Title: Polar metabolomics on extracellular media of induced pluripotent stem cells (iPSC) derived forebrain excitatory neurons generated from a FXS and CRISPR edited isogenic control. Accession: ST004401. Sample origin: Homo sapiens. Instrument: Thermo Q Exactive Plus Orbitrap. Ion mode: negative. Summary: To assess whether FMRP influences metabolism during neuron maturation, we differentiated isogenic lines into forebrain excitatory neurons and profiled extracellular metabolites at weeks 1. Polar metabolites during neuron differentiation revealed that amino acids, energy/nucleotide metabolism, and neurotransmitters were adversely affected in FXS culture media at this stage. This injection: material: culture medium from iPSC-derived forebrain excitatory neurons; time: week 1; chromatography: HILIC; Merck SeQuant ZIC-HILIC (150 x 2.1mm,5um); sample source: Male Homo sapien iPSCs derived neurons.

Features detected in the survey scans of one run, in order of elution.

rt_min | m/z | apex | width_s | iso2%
7.41 | 153.868 | 4.1e4 | 6 | -
7.41 | 180.033 | 3.5e4 | 7 | -
7.44 | 208.789 | 6.6e4 | 12 | -
7.44 | 207.789 | 6.6e4 | 10 | -
7.44 | 171.831 | 5.6e4 | 16 | -
7.44 | 329.153 | 5.5e4 | 10 | -
7.44 | 211.784 | 5.1e4 | 7 | -
7.44 | 210.786 | 4.9e4 | 6 | -
7.44 | 206.792 | 4.4e4 | 7 | -
7.44 | 216.036 | 3.4e4 | 7 | -
7.44 | 126.019 | 3.1e4 | 12 | -
7.44 | 103.039 | 3.1e4 | 14 | -
7.44 | 252.884 | 5.9e4 | 10 | -
7.46 | 172.829 | 1.3e5 | 27 | -
7.46 | 212.883 | 1.0e5 | 22 | -
7.46 | 136.862 | 8.0e4 | 33 | -
7.46 | 203.056 | 7.7e4 | 25 | -
7.46 | 239.004 | 6.4e4 | 7 | -
7.49 | 328.169 | 2.4e5 | 14 | 32
7.49 | 154.868 | 1.7e5 | 22 | -
7.49 | 209.934 | 1.6e5 | 17 | -
7.49 | 251.107 | 1.5e5 | 12 | -
7.49 | 122.071 | 1.3e5 | 17 | -
7.49 | 260.998 | 7.9e4 | 10 | -
7.49 | 262.996 | 7.7e4 | 10 | -
7.49 | 211.931 | 5.8e4 | 16 | -
7.49 | 176.858 | 5.2e4 | 19 | -
7.49 | 192.051 | 4.3e4 | 7 | -
7.49 | 417.180 | 6.8e4 | 23 | -
7.51 | 93.008 | 2.8e5 | 35 | -
7.51 | 258.921 | 2.4e5 | 14 | -
7.51 | 160.051 | 2.3e5 | 69 | -
7.51 | 212.093 | 1.7e5 | 23 | -
7.51 | 169.051 | 1.4e5 | 10 | -
7.51 | 191.093 | 1.2e5 | 19 | -
7.51 | 199.062 | 1.0e5 | 19 | -
7.51 | 200.057 | 9.8e4 | 36 | -
7.51 | 110.925 | 8.6e4 | 17 | -
7.51 | 172.051 | 8.4e4 | 17 | -
7.51 | 185.046 | 7.5e4 | 23 | -
7.51 | 135.019 | 7.3e4 | 22 | -
7.51 | 253.085 | 7.1e4 | 6 | -
7.51 | 170.046 | 7.0e4 | 20 | -
7.51 | 126.902 | 6.8e4 | 17 | -
7.51 | 132.039 | 6.6e4 | 35 | -
7.51 | 220.083 | 6.2e4 | 17 | -
7.51 | 227.105 | 6.1e4 | 17 | -
7.51 | 190.062 | 6.0e4 | 25 | -
7.51 | 176.057 | 5.8e4 | 39 | -
7.51 | 201.089 | 5.3e4 | 27 | -
7.51 | 177.041 | 5.1e4 | 6 | -
7.51 | 149.054 | 4.9e4 | 22 | -
7.51 | 259.921 | 4.7e4 | 13 | -
7.51 | 212.928 | 4.5e4 | 9 | -
7.51 | 182.861 | 4.3e4 | 16 | -
7.51 | 289.070 | 4.2e4 | 9 | -
7.51 | 275.936 | 4.2e4 | 16 | -
7.51 | 187.098 | 4.2e4 | 6 | -
7.51 | 182.856 | 3.8e4 | 9 | -
7.51 | 239.069 | 3.6e4 | 10 | -
7.51 | 231.088 | 3.6e4 | 4 | -
7.51 | 277.932 | 3.6e4 | 13 | -
7.51 | 233.104 | 3.5e4 | 4 | -
7.51 | 315.905 | 3.3e4 | 6 | -
7.51 | 234.100 | 3.3e4 | 4 | -
7.51 | 276.932 | 1.7e5 | 14 | -
7.53 | 138.874 | 2.2e5 | 14 | -
7.53 | 160.841 | 2.1e5 | 25 | -
7.53 | 155.910 | 2.0e5 | 16 | -
7.53 | 136.876 | 2.0e5 | 14 | -
7.53 | 154.946 | 1.0e5 | 16 | -
7.53 | 314.086 | 8.9e4 | 10 | -
7.53 | 140.872 | 7.7e4 | 12 | -
7.53 | 366.886 | 7.7e4 | 12 | -
7.53 | 159.905 | 5.4e4 | 12 | -
7.53 | 146.863 | 4.9e4 | 17 | -
7.53 | 202.803 | 4.7e4 | 13 | -
7.53 | 254.939 | 3.7e4 | 10 | -
7.53 | 136.039 | 3.6e4 | 13 | -
7.53 | 236.799 | 3.2e4 | 6 | -
7.54 | 274.094 | 1.2e5 | 9 | -
7.54 | 406.903 | 9.8e4 | 13 | 15
7.54 | 311.912 | 8.6e4 | 13 | -
7.54 | 329.923 | 7.6e4 | 14 | -
7.56 | 172.957 | 2.4e5 | 16 | -
7.56 | 287.912 | 1.5e5 | 13 | -
7.56 | 336.899 | 1.1e5 | 13 | -
7.56 | 150.886 | 1.1e5 | 19 | -
7.56 | 152.883 | 9.3e4 | 19 | -
7.56 | 248.114 | 7.7e4 | 9 | -
7.56 | 252.942 | 7.4e4 | 14 | -
7.56 | 350.050 | 7.1e4 | 8 | -
7.56 | 257.925 | 7.0e4 | 13 | -
7.56 | 170.828 | 6.5e4 | 9 | -
7.56 | 234.930 | 3.8e4 | 12 | -
7.56 | 288.877 | 5.5e4 | 12 | -
7.58 | 230.103 | 2.8e5 | 11 | -
7.58 | 157.907 | 1.7e5 | 14 | -
7.58 | 310.902 | 1.6e5 | 11 | 11
7.58 | 188.092 | 1.4e5 | 14 | -
7.58 | 268.801 | 1.4e5 | 16 | -
7.58 | 175.024 | 1.4e5 | 12 | -
7.58 | 234.921 | 9.5e4 | 13 | -
7.58 | 112.922 | 8.5e4 | 14 | -
7.58 | 270.798 | 8.2e4 | 13 | -
7.58 | 135.944 | 8.1e4 | 122 | -
7.58 | 197.957 | 7.6e4 | 12 | -
7.58 | 262.784 | 7.5e4 | 9 | -
7.58 | 198.808 | 6.9e4 | 14 | -
7.58 | 174.860 | 6.9e4 | 10 | -
7.58 | 144.865 | 6.7e4 | 16 | -
7.58 | 154.880 | 5.3e4 | 6 | -
7.58 | 227.070 | 4.8e4 | 9 | -
7.58 | 346.879 | 4.6e4 | 12 | -
7.58 | 260.787 | 4.6e4 | 10 | -
7.58 | 246.099 | 4.5e4 | 19 | -
7.58 | 103.002 | 4.4e4 | 12 | -
7.58 | 180.077 | 4.3e4 | 9 | -
7.58 | 231.100 | 3.8e4 | 10 | -
7.58 | 306.120 | 3.7e4 | 13 | -
7.59 | 370.869 | 8.4e4 | 10 | 19
7.61 | 246.057 | 2.7e5 | 16 | 37
7.61 | 134.883 | 2.6e5 | 9 | -
7.61 | 377.086 | 2.3e5 | 24 | -
7.61 | 96.921 | 2.2e5 | 13 | -
7.61 | 148.863 | 1.6e5 | 10 | -
7.61 | 364.889 | 1.5e5 | 12 | -
7.61 | 180.859 | 1.1e5 | 19 | -
7.61 | 238.072 | 8.7e4 | 16 | -
7.61 | 214.048 | 8.6e4 | 10 | -
7.61 | 379.083 | 8.2e4 | 22 | -
7.61 | 200.806 | 8.0e4 | 17 | -
7.61 | 204.825 | 7.8e4 | 7 | -
7.61 | 177.859 | 7.3e4 | 17 | -
7.61 | 78.958 | 6.2e4 | 7 | -
7.61 | 264.781 | 5.4e4 | 7 | -
7.61 | 340.104 | 3.6e4 | 13 | -
7.61 | 244.120 | 3.2e4 | 4 | -
7.61 | 346.891 | 1.7e5 | 10 | 54
7.63 | 363.023 | 1.4e5 | 10 | -
7.63 | 292.892 | 1.1e5 | 10 | -
7.63 | 218.104 | 9.2e4 | 19 | -
7.63 | 178.858 | 8.1e4 | 17 | -
7.63 | 102.018 | 6.5e4 | 42 | -
7.63 | 163.039 | 5.9e4 | 26 | -
7.63 | 210.842 | 5.3e4 | 13 | -
7.63 | 221.049 | 5.0e4 | 10 | -
7.63 | 208.845 | 4.3e4 | 7 | -
7.63 | 286.046 | 4.3e4 | 5 | -
7.63 | 267.035 | 4.2e4 | 10 | -
7.63 | 376.024 | 3.6e4 | 6 | -
7.63 | 220.101 | 3.5e4 | 9 | -
7.64 | 338.050 | 1.0e5 | 6 | 59
7.64 | 266.804 | 6.5e4 | 12 | -
7.64 | 268.902 | 6.4e4 | 13 | -
7.64 | 374.027 | 3.2e4 | 7 | -
7.65 | 284.049 | 2.6e5 | 11 | -
7.65 | 129.018 | 2.1e5 | 13 | -
7.65 | 158.081 | 1.9e5 | 33 | -
7.65 | 136.891 | 1.8e5 | 29 | -
7.65 | 233.924 | 1.6e5 | 13 | -
7.65 | 134.864 | 1.6e5 | 33 | -
7.65 | 117.018 | 1.4e5 | 23 | -
7.65 | 206.072 | 1.2e5 | 10 | -
7.65 | 206.103 | 8.1e4 | 9 | -
7.65 | 144.066 | 8.0e4 | 117 | -
7.65 | 289.909 | 6.3e4 | 13 | -
7.65 | 362.027 | 6.1e4 | 9 | -
7.65 | 192.066 | 5.9e4 | 25 | -
7.65 | 211.973 | 5.7e4 | 9 | -
7.65 | 98.060 | 5.4e4 | 17 | -
7.65 | 191.019 | 4.9e4 | 9 | -
7.65 | 272.795 | 4.8e4 | 10 | -
7.65 | 179.859 | 4.5e4 | 9 | -
7.65 | 384.078 | 4.4e4 | 7 | -
7.65 | 319.007 | 4.4e4 | 9 | -
7.65 | 88.003 | 4.0e4 | 14 | -
7.65 | 84.044 | 4.0e4 | 14 | -
7.65 | 221.067 | 3.8e4 | 4 | -
7.65 | 270.899 | 3.4e4 | 10 | -
7.68 | 152.871 | 2.8e5 | 20 | -
7.68 | 162.838 | 2.1e5 | 25 | -
7.68 | 116.034 | 2.0e5 | 14 | -
7.68 | 168.835 | 1.4e5 | 29 | -
7.68 | 169.834 | 8.5e4 | 13 | -
7.68 | 316.081 | 6.3e4 | 12 | -
7.68 | 130.929 | 5.5e4 | 89 | -
7.68 | 174.828 | 4.6e4 | 9 | -
7.68 | 219.034 | 4.5e4 | 14 | -
7.68 | 132.899 | 4.0e4 | 9 | -
7.68 | 286.070 | 3.6e4 | 4 | -
7.68 | 213.970 | 3.6e4 | 6 | -
7.70 | 170.832 | 2.4e5 | 29 | -
7.70 | 216.088 | 2.3e5 | 45 | -
7.70 | 202.073 | 2.3e5 | 36 | -
7.70 | 119.024 | 2.0e5 | 22 | -
7.70 | 199.804 | 1.9e5 | 29 | -
7.70 | 116.024 | 1.8e5 | 35 | -
7.70 | 82.945 | 1.7e5 | 246 | -
7.70 | 161.082 | 1.3e5 | 56 | -
7.70 | 218.067 | 1.1e5 | 16 | -
7.70 | 117.020 | 9.8e4 | 9 | -
7.70 | 191.057 | 9.3e4 | 74 | -
7.70 | 138.030 | 9.2e4 | 45 | -
7.70 | 193.072 | 8.6e4 | 69 | -
7.70 | 151.062 | 7.5e4 | 35 | -
7.70 | 345.080 | 6.8e4 | 10 | -
7.70 | 158.054 | 5.9e4 | 9 | -
7.70 | 201.089 | 5.5e4 | 6 | -
7.70 | 149.035 | 5.4e4 | 12 | -
7.70 | 171.831 | 5.1e4 | 6 | -
7.70 | 190.062 | 5.0e4 | 12 | -
7.70 | 118.004 | 4.7e4 | 9 | -
7.70 | 129.038 | 4.5e4 | 14 | -
7.70 | 74.961 | 4.4e4 | 10 | -
7.70 | 123.030 | 4.3e4 | 7 | -
7.70 | 153.030 | 4.3e4 | 6 | -
7.70 | 131.043 | 3.8e4 | 6 | -
7.70 | 227.951 | 3.1e4 | 9 | -
7.71 | 396.021 | 7.8e4 | 9 | 64
7.73 | 187.062 | 2.7e5 | 19 | -
7.73 | 173.046 | 2.7e5 | 20 | -
7.73 | 184.062 | 2.0e5 | 69 | -
7.73 | 183.067 | 1.8e5 | 71 | -
7.73 | 196.063 | 1.7e5 | 14 | -
7.73 | 228.089 | 1.6e5 | 17 | -
7.73 | 225.089 | 1.6e5 | 17 | -
7.73 | 174.067 | 1.3e5 | 20 | -
7.73 | 211.073 | 1.1e5 | 36 | -
7.73 | 371.137 | 9.9e4 | 7 | -
7.73 | 239.105 | 9.3e4 | 6 | -
7.73 | 147.030 | 9.1e4 | 19 | -
7.73 | 232.084 | 8.0e4 | 8 | -
7.73 | 241.084 | 7.8e4 | 15 | -
7.73 | 229.084 | 7.0e4 | 17 | -
7.73 | 135.894 | 6.7e4 | 27 | -
7.73 | 252.100 | 6.7e4 | 3 | -
7.73 | 180.077 | 6.5e4 | 7 | -
7.73 | 257.116 | 6.5e4 | 6 | -
7.73 | 197.083 | 5.8e4 | 16 | -
7.73 | 187.097 | 5.5e4 | 12 | -
7.73 | 583.198 | 5.1e4 | 9 | -
7.73 | 117.045 | 5.1e4 | 6 | -
7.73 | 266.116 | 4.7e4 | 6 | -
7.73 | 201.802 | 4.7e4 | 26 | -
7.73 | 175.996 | 4.5e4 | 6 | -
7.73 | 254.105 | 4.3e4 | 7 | -
7.73 | 215.021 | 4.2e4 | 6 | -
7.73 | 251.097 | 4.1e4 | 10 | -
7.73 | 160.070 | 4.1e4 | 10 | -
7.73 | 268.096 | 3.9e4 | 4 | -
7.73 | 372.998 | 3.9e4 | 7 | -
7.73 | 281.115 | 3.9e4 | 3 | -
7.73 | 241.120 | 3.6e4 | 7 | -
7.73 | 256.084 | 3.5e4 | 4 | -
7.73 | 226.084 | 3.3e4 | 4 | -
7.73 | 259.095 | 3.3e4 | 12 | -
7.73 | 561.215 | 3.9e4 | 10 | -
7.75 | 248.919 | 8.7e4 | 10 | -
7.78 | 246.922 | 1.2e5 | 11 | -
7.78 | 172.035 | 9.1e4 | 13 | -
7.80 | 368.125 | 1.1e5 | 10 | -
7.80 | 293.010 | 6.0e4 | 9 | -
7.80 | 151.039 | 4.6e4 | 14 | -
7.80 | 295.056 | 4.5e4 | 9 | -
7.80 | 253.915 | 4.2e4 | 7 | -
7.80 | 119.946 | 4.0e4 | 9 | -
7.80 | 311.033 | 3.6e4 | 7 | -
7.80 | 210.945 | 3.3e4 | 7 | -
7.82 | 178.006 | 1.5e5 | 10 | -
7.82 | 167.107 | 3.4e4 | 10 | -
7.82 | 331.002 | 3.2e4 | 7 | -
7.83 | 317.050 | 5.0e4 | 9 | -
7.85 | 421.144 | 1.2e5 | 9 | -
7.85 | 193.065 | 8.5e4 | 12 | -
7.85 | 308.116 | 5.2e4 | 10 | -
7.85 | 108.032 | 4.7e4 | 19 | -
7.85 | 330.004 | 4.1e4 | 10 | -
7.85 | 149.054 | 3.2e4 | 6 | -
7.87 | 118.008 | 1.2e5 | 11 | -
7.87 | 118.036 | 1.1e5 | 9 | -
7.87 | 275.057 | 9.8e4 | 16 | -
7.87 | 118.062 | 9.8e4 | 6 | -
7.87 | 135.970 | 6.2e4 | 113 | -
7.87 | 146.965 | 4.6e4 | 19 | -
7.87 | 329.006 | 3.6e4 | 10 | -
7.87 | 297.244 | 3.5e4 | 17 | -
7.87 | 307.095 | 3.4e4 | 17 | -
7.88 | 394.115 | 1.2e5 | 10 | -
7.88 | 414.083 | 4.4e4 | 10 | -
7.90 | 281.073 | 1.4e5 | 14 | -
7.90 | 158.043 | 1.4e5 | 17 | -
7.90 | 292.017 | 7.8e4 | 15 | -
7.90 | 158.030 | 6.3e4 | 22 | -
7.90 | 165.074 | 5.9e4 | 25 | -
7.90 | 267.066 | 4.3e4 | 30 | -
7.90 | 400.131 | 2.1e5 | 10 | -
7.90 | 412.088 | 1.1e5 | 10 | -
7.90 | 519.178 | 7.4e4 | 10 | -
7.90 | 553.129 | 5.2e4 | 10 | 36
7.90 | 245.095 | 4.9e4 | 9 | -
7.90 | 541.174 | 4.8e4 | 10 | -
7.92 | 305.104 | 1.7e5 | 9 | -
7.92 | 378.137 | 1.7e5 | 10 | 16
7.92 | 122.063 | 1.5e5 | 13 | -
7.92 | 174.008 | 8.3e4 | 16 | -
7.92 | 535.156 | 7.0e4 | 10 | -
7.92 | 422.114 | 6.9e4 | 13 | -
7.92 | 416.096 | 5.2e4 | 13 | -
7.92 | 340.071 | 4.6e4 | 16 | -
7.92 | 90.932 | 4.5e4 | 7 | -
7.92 | 295.024 | 4.2e4 | 11 | -
7.92 | 293.029 | 1.2e5 | 10 | -
7.92 | 329.139 | 7.9e4 | 13 | -
7.94 | 295.097 | 2.3e5 | 9 | -
7.94 | 119.047 | 1.7e5 | 13 | -
7.94 | 207.080 | 1.6e5 | 13 | -
7.94 | 135.029 | 1.2e5 | 9 | -
7.94 | 75.027 | 1.0e5 | 13 | -
7.94 | 94.003 | 1.0e5 | 13 | -
7.94 | 460.168 | 1.0e5 | 12 | -
7.94 | 140.046 | 7.8e4 | 13 | -
7.94 | 103.998 | 7.3e4 | 84 | -
7.94 | 177.041 | 7.2e4 | 36 | -
7.94 | 76.003 | 6.2e4 | 14 | -
7.94 | 201.089 | 6.1e4 | 11 | -
7.94 | 180.077 | 5.3e4 | 26 | -
7.94 | 172.070 | 5.1e4 | 14 | -
7.94 | 153.030 | 4.6e4 | 11 | -
7.94 | 261.067 | 4.4e4 | 11 | -
7.94 | 413.086 | 3.8e4 | 9 | -
7.94 | 141.066 | 3.7e4 | 36 | -
7.97 | 118.046 | 2.7e5 | 11 | -
7.97 | 195.050 | 1.8e5 | 27 | -
7.97 | 108.044 | 5.8e4 | 58 | -
7.97 | 151.039 | 5.3e4 | 68 | -
7.97 | 97.003 | 4.7e4 | 12 | -
7.97 | 298.128 | 4.4e4 | 13 | -
7.97 | 207.088 | 4.2e4 | 11 | -
7.97 | 237.091 | 2.3e5 | 30 | -
7.99 | 300.119 | 1.5e5 | 13 | -
7.99 | 265.148 | 4.9e4 | 29 | -
7.99 | 175.024 | 4.7e4 | 10 | -
7.99 | 298.097 | 4.4e4 | 10 | -
7.99 | 118.059 | 3.8e4 | 6 | -
7.99 | 126.030 | 3.3e4 | 6 | -
8.02 | 271.091 | 2.1e5 | 10 | -
8.02 | 117.020 | 1.1e5 | 13 | -
8.02 | 212.053 | 1.1e5 | 17 | -
8.02 | 147.030 | 7.7e4 | 13 | -
8.02 | 151.062 | 7.1e4 | 27 | -
8.02 | 118.057 | 6.5e4 | 14 | -
8.02 | 122.071 | 5.8e4 | 33 | -
8.02 | 227.093 | 4.6e4 | 7 | -
8.02 | 262.094 | 3.6e4 | 20 | -
8.02 | 90.932 | 3.5e4 | 9 | -
8.02 | 221.104 | 3.4e4 | 10 | -
8.04 | 118.055 | 1.5e5 | 7 | -
8.04 | 200.053 | 1.5e5 | 20 | -
8.04 | 185.046 | 8.0e4 | 17 | -
8.04 | 167.057 | 4.6e4 | 104 | -
8.04 | 303.055 | 4.5e4 | 10 | -
8.04 | 98.966 | 3.6e4 | 13 | -
8.04 | 329.040 | 5.2e4 | 14 | -
8.06 | 133.040 | 2.0e5 | 37 | -
8.06 | 214.073 | 1.7e5 | 20 | -
8.06 | 158.046 | 1.7e5 | 19 | -
8.06 | 156.056 | 1.5e5 | 9 | -
8.06 | 155.035 | 1.4e5 | 19 | -
8.06 | 117.019 | 1.4e5 | 6 | -
8.06 | 89.013 | 1.3e5 | 55 | -
8.06 | 188.057 | 1.3e5 | 33 | -
8.06 | 142.040 | 1.2e5 | 10 | -
8.06 | 147.030 | 1.2e5 | 13 | -
8.06 | 158.035 | 1.1e5 | 19 | -
8.06 | 243.100 | 1.1e5 | 18 | -
8.06 | 159.030 | 1.0e5 | 36 | -
8.06 | 182.046 | 1.0e5 | 9 | -
8.06 | 199.073 | 9.7e4 | 24 | -
8.06 | 223.073 | 8.2e4 | 7 | -
8.06 | 226.073 | 8.2e4 | 30 | -
8.06 | 229.084 | 7.8e4 | 6 | -
8.06 | 197.083 | 7.3e4 | 7 | -
8.06 | 170.046 | 7.0e4 | 32 | -
8.06 | 162.030 | 6.9e4 | 55 | -
8.06 | 149.054 | 6.6e4 | 12 | -
8.06 | 215.093 | 6.5e4 | 12 | -
8.06 | 230.068 | 6.1e4 | 7 | -
8.06 | 264.100 | 5.8e4 | 7 | -
8.06 | 115.029 | 5.5e4 | 14 | -
8.06 | 144.019 | 5.5e4 | 13 | -
8.06 | 244.084 | 5.5e4 | 30 | -
8.06 | 227.068 | 4.9e4 | 3 | -
8.06 | 227.104 | 4.8e4 | 7 | -
8.06 | 238.085 | 4.5e4 | 7 | -
8.06 | 123.030 | 4.5e4 | 10 | -
8.06 | 231.088 | 4.5e4 | 7 | -
8.06 | 220.084 | 4.4e4 | 7 | -
8.06 | 296.127 | 4.0e4 | 4 | -
8.06 | 221.068 | 3.9e4 | 4 | -
